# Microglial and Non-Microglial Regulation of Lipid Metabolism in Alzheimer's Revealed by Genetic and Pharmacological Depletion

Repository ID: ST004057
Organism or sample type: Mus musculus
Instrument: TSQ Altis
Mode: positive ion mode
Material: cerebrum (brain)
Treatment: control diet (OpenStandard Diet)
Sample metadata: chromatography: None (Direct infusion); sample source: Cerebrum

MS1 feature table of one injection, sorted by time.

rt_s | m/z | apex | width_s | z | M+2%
4 | 876.8 | 2.7e5 | 7 | - | -
5 | 978.9 | 2.7e5 | 50 | - | -
6 | 826.4 | 7.0e5 | 8 | - | -
6 | 510.4 | 4.2e5 | 13 | - | -
6 | 904.3 | 3.0e5 | 8 | - | -
7 | 891.8 | 3.7e5 | 5 | - | -
8 | 831.1 | 3.2e5 | 13 | - | -
9 | 753.3 | 6.1e5 | 6 | - | -
9 | 723.2 | 4.4e5 | 11 | - | -
9 | 946.7 | 3.0e5 | 30 | - | -
9 | 938.2 | 2.8e5 | 48 | - | -
9 | 884.2 | 2.7e5 | 6 | - | -
10 | 899.6 | 4.4e5 | 24 | - | -
10 | 731.9 | 3.3e5 | 17 | - | -
10 | 659.8 | 3.2e5 | 13 | - | -
10 | 910.2 | 2.9e5 | 37 | - | -
10 | 914.3 | 2.7e5 | 9 | - | -
11 | 675.0 | 3.4e5 | 9 | - | -
11 | 877.3 | 3.3e5 | 30 | - | -
11 | 922.9 | 3.0e5 | 43 | - | -
11 | 949.0 | 2.8e5 | 27 | 1 | -
11 | 687.5 | 2.7e5 | 14 | - | -
12 | 779.0 | 6.3e5 | 14 | - | -
12 | 611.1 | 4.2e5 | 7 | - | -
12 | 574.6 | 3.1e5 | 17 | - | -
12 | 677.8 | 3.1e5 | 15 | - | -
12 | 891.3 | 3.0e5 | 51 | - | -
12 | 925.1 | 2.9e5 | 27 | - | -
12 | 977.3 | 2.8e5 | 17 | - | -
12 | 719.0 | 2.8e5 | 6 | - | -
12 | 591.0 | 2.7e5 | 30 | - | -
13 | 653.6 | 3.9e5 | 15 | - | -
13 | 649.4 | 3.8e5 | 7 | - | -
13 | 922.3 | 3.4e5 | 49 | - | -
13 | 879.7 | 3.2e5 | 23 | - | -
13 | 919.9 | 2.9e5 | 48 | - | -
13 | 940.0 | 2.7e5 | 12 | - | -
14 | 733.5 | 3.4e5 | 25 | - | -
14 | 870.5 | 3.3e5 | 9 | - | -
14 | 953.2 | 2.9e5 | 17 | - | -
